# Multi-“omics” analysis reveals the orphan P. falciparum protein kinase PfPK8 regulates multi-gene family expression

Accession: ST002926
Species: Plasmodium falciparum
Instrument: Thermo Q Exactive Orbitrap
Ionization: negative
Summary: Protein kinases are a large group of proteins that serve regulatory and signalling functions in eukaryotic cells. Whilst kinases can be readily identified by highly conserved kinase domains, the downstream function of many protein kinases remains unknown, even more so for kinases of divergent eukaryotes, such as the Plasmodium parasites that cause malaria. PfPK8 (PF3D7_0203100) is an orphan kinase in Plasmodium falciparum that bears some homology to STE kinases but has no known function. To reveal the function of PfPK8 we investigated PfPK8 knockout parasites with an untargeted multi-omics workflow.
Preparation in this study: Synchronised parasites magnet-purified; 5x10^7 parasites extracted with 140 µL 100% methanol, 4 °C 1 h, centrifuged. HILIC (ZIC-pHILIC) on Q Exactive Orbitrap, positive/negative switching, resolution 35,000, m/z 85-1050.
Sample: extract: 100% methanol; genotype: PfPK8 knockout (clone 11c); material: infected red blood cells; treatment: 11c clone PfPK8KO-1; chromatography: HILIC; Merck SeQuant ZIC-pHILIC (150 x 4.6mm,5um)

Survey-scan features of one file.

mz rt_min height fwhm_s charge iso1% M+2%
153.067 14.08 1.8e5 4 - - -
1251.802 14.08 1.1e5 7 2 102 -
210.088 14.09 3.2e5 14 - - -
153.532 14.09 2.9e5 13 - - -
367.990 14.09 2.4e5 12 - - -
358.209 14.09 1.8e5 28 - - -
970.688 14.09 1.3e5 6 - - -
101.061 14.09 1.3e5 84 - - -
288.066 14.11 5.1e5 13 1 9 -
423.153 14.11 2.6e5 11 - - -
662.224 14.11 2.4e5 5 - - -
177.034 14.11 2.0e5 11 - - -
179.046 14.11 1.5e5 7 - - -
920.244 14.12 3.6e5 12 1 40 29
143.046 14.12 3.3e5 12 - - -
160.007 14.12 1.5e5 13 - - -
145.062 14.12 1.4e5 7 - - -
129.541 14.12 1.1e5 6 - - -
1227.329 14.12 1.0e5 7 - - -
644.129 14.12 9.4e4 10 - - -
1098.256 14.14 1.7e5 8 2 89 -
1073.784 14.14 5.4e4 6 - - -
205.160 14.16 1.6e5 395 - - -
211.076 14.16 1.5e5 16 - - -
260.089 14.16 1.2e5 8 - - -
460.260 14.16 8.6e4 12 - - -
689.184 14.19 1.4e5 10 - - -
1134.215 14.19 1.3e5 10 - - -
363.099 14.19 1.1e5 8 - - -
478.090 14.19 8.7e4 8 - - -
991.168 14.19 8.2e4 8 - - -
127.898 14.19 6.4e4 8 - - -
842.166 14.20 3.9e5 11 1 34 -
459.258 14.20 3.7e5 14 - - -
337.044 14.20 2.9e5 13 - - -
413.035 14.20 2.6e5 12 - - -
611.145 14.20 1.3e5 8 - - -
636.145 14.20 1.2e5 9 1 61 -
406.002 14.20 8.5e4 6 - - -
656.636 14.20 8.1e4 7 - - -
